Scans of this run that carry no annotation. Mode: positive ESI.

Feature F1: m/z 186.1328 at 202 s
88.076:9 97.993:8 114.969:11 115.954:14 115.968:8 117.963:11 118.969:10 126.969:8 127.100:14 130.947:14 143.959:19 161.973:12 163.114:100 163.972:15 164.120:13 169.089:12 169.119:9 179.980:21 181.129:13

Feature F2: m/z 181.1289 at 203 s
91.053:33 97.974:21 112.974:24 123.080:100 140.956:18 141.958:25 157.970:13 159.967:17 163.131:28 181.126:47

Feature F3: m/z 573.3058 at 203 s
169.062:32 172.153:35 202.100:26 216.114:19 297.194:19 326.193:33 328.176:8 367.185:11 373.194:32 374.202:25 391.130:20 400.236:20 451.233:15 458.993:16 489.999:33 492.246:29 570.708:7 573.313:100

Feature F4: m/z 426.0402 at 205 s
108.047:27 116.032:13 156.010:100 162.086:19 177.053:5 181.068:18 183.094:18 185.901:8 191.905:8 207.945:12 268.852:10 271.879:13 275.056:15 289.885:16 311.017:2 328.046:11 329.028:21 331.012:25 341.009:8 402.234:15 426.038:88

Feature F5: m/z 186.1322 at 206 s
75.026:23 107.052:10 115.964:26 126.969:22 127.093:26 132.962:19 133.962:15 143.956:17 145.100:25 145.952:24 146.962:38 148.935:21 149.967:30 161.973:29 163.116:100 179.980:22

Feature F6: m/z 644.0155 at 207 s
262.861:74 272.837:53 276.076:47 312.037:54 353.976:46 381.857:76 385.963:72 449.761:59 452.231:11 507.875:60 522.917:44 545.665:49 563.766:38 599.252:27 601.108:59 621.697:23 628.497:40 640.623:100

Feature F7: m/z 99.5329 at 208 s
90.211:30 90.508:100 91.503:46

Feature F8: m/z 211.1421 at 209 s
101.062:33 105.083:26 112.081:29 126.061:26 131.963:22 137.073:22 149.102:20 211.143:100

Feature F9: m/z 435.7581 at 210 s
137.055:52 143.092:100 145.046:11 202.103:36 208.132:23 216.993:32 245.148:45 250.157:62 250.196:7 261.046:15 276.957:19 317.220:33 318.871:8 328.690:43 337.032:41 346.003:28 357.852:23 375.139:36 381.179:20 395.842:29 395.926:21 397.950:26 416.226:26

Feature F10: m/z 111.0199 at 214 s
99.853:35 100.016:100 100.854:19 109.017:87

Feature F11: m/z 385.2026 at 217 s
87.057:22 234.110:11 237.146:14 268.051:20 283.832:26 286.041:17 293.883:26 341.826:16 367.218:21 369.101:16 383.213:13 385.202:100

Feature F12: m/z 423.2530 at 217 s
95.050:5 111.065:6 121.067:3 135.082:7 160.104:5 187.127:7 197.134:5 203.112:6 239.144:7 241.140:4 243.172:4 249.168:3 251.081:5 251.136:4 267.176:6 268.181:5 269.202:5 283.161:4 291.166:3 297.179:10 309.185:9 327.047:2 327.196:12 328.191:4 345.188:3 347.206:4 347.845:4 361.194:4 363.171:4 363.217:100 364.215:35 365.232:4 385.199:7 386.031:2 389.201:3 403.203:5

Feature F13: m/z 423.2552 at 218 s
97.065:7 121.065:7 163.119:11 173.095:4 197.130:4 215.150:6 220.135:4 223.121:6 223.149:6 225.129:7 226.137:5 239.178:8 250.168:4 257.177:6 267.175:9 268.146:6 269.187:15 270.203:15 281.161:5 281.196:4 287.169:5 297.183:9 299.131:6 303.873:4 306.858:4 307.063:5 327.181:4 328.188:4 345.210:16 363.217:100 364.226:16 365.222:5 385.195:12 399.916:4 403.221:4 409.244:6

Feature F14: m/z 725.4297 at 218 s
169.104:2 173.101:11 201.122:15 207.109:16 213.129:9 244.147:14 250.104:15 254.099:11 267.173:15 286.196:12 293.951:11 297.177:15 309.198:9 330.054:19 333.800:14 363.210:100 363.990:7 364.220:28 364.260:17 365.682:5 391.140:8 434.722:7 446.851:14 476.780:13 496.754:15 497.298:14 514.817:7 522.770:14 522.989:7 607.761:10 608.683:8 613.299:20 624.865:22 639.610:9 697.202:9 700.013:34

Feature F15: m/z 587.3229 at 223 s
115.046:27 217.131:59 383.100:34 383.787:4 448.986:28 462.735:23 486.289:37 508.864:17 540.317:21 567.653:27 569.913:16 570.739:21 584.665:13 587.317:100

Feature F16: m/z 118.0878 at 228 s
101.068:11 118.085:100

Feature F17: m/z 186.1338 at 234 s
101.967:7 109.065:8 114.957:27 115.966:6 116.956:23 123.117:16 124.129:12 127.038:15 127.094:45 132.966:10 135.986:8 143.960:17 145.106:17 145.953:8 146.107:13 149.088:11 158.007:13 161.106:10 161.972:14 162.971:10 163.114:100 163.964:49 164.119:12 167.140:10 179.975:5 181.121:22 181.975:20 186.135:48

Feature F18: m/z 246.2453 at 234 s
113.968:9 142.969:4 202.215:10 210.058:11 215.025:19 228.224:10 232.987:9 246.242:100

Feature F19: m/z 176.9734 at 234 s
128.161:30 128.949:70 129.021:5 129.097:13 158.960:100 162.975:42

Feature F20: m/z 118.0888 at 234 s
117.955:14 118.087:100 118.115:13 118.453:3

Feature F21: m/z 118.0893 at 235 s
117.078:3 118.086:100 118.509:2 118.543:11

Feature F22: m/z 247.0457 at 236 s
170.128:100 222.069:61 224.019:62 233.026:61 236.039:97 241.012:24 243.083:19 244.022:27 245.075:45 247.046:82

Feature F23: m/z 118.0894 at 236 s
118.060:14 118.086:100

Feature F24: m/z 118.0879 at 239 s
117.962:10 118.067:28 118.085:100 118.121:36

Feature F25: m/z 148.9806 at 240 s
116.971:100

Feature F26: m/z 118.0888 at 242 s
118.037:25 118.091:100

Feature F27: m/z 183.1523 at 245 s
96.076:48 96.974:28 113.966:54 114.959:20 121.102:20 132.971:32 148.964:35 158.971:20 158.989:38 159.970:26 160.976:30 161.105:25 161.974:100 165.136:42 165.157:27 167.072:11 167.140:25 179.980:31

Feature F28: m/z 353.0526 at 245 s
119.088:10 138.125:15 163.965:12 174.056:11 187.121:10 203.918:13 237.074:10 239.808:12 243.077:12 271.072:29 287.074:12 288.816:7 296.365:16 351.177:10 353.048:100

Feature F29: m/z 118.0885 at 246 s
117.962:14 118.085:100

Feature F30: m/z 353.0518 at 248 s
156.886:11 199.101:60 217.155:64 227.142:46 243.082:41 268.974:38 271.074:100 273.074:37 311.874:26 331.857:73 332.300:61 351.135:36 351.219:35

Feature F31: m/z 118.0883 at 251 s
117.959:22 118.086:100 118.125:14

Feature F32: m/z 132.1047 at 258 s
86.096:87 87.098:4 101.016:18 113.960:14 114.957:16 118.964:10 120.028:11 132.101:100

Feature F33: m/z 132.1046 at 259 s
86.098:48 88.009:27 100.016:27 102.957:21 109.016:25 111.019:66 112.020:31 113.967:36 132.106:100

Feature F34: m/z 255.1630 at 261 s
109.099:16 115.965:8 119.095:6 137.101:14 151.151:8 175.099:10 177.130:6 184.122:10 189.102:12 193.161:22 195.140:100 195.906:11 196.146:12 196.778:4 196.953:18 197.027:3 199.087:8 209.111:5 213.920:11 231.945:12 233.901:9 233.937:6 235.884:5 235.908:9 236.933:8 237.133:15 239.140:11 251.917:15 255.161:70

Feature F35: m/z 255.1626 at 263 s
115.964:19 137.100:23 165.907:16 167.139:12 191.138:19 191.164:5 191.882:18 195.140:100 196.139:18 202.874:14 214.935:19 223.054:18 233.896:25 249.910:25 251.916:12

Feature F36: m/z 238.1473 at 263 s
133.974:18 156.897:22 176.963:18 178.121:20 215.927:6 238.145:100

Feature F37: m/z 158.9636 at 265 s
128.950:23 129.053:20 135.950:38 146.957:100

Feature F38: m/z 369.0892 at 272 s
177.050:34 212.008:28 240.001:12 244.100:31 244.806:20 258.918:27 261.022:100 263.035:24 271.117:27 274.036:31 274.069:21 275.048:24 287.206:11 287.953:46 293.065:26 304.880:22 307.957:28 329.868:30 367.384:28

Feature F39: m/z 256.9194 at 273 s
127.960:17 158.990:28 185.880:30 187.867:22 189.868:25 193.905:44 215.893:100 218.133:4 228.905:23 233.913:56 234.906:10 235.890:18 235.906:21 252.909:31 255.124:18

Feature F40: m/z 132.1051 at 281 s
75.030:10 86.097:51 87.101:7 90.947:8 100.019:13 111.012:10 113.958:11 126.966:8 132.104:100

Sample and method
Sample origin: Homo sapiens
Instrument: maXis
Study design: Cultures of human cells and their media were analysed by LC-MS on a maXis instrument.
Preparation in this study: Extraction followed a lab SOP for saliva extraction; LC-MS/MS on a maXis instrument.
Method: maXis
Material: cell culture
Dataset: Human cell cultures
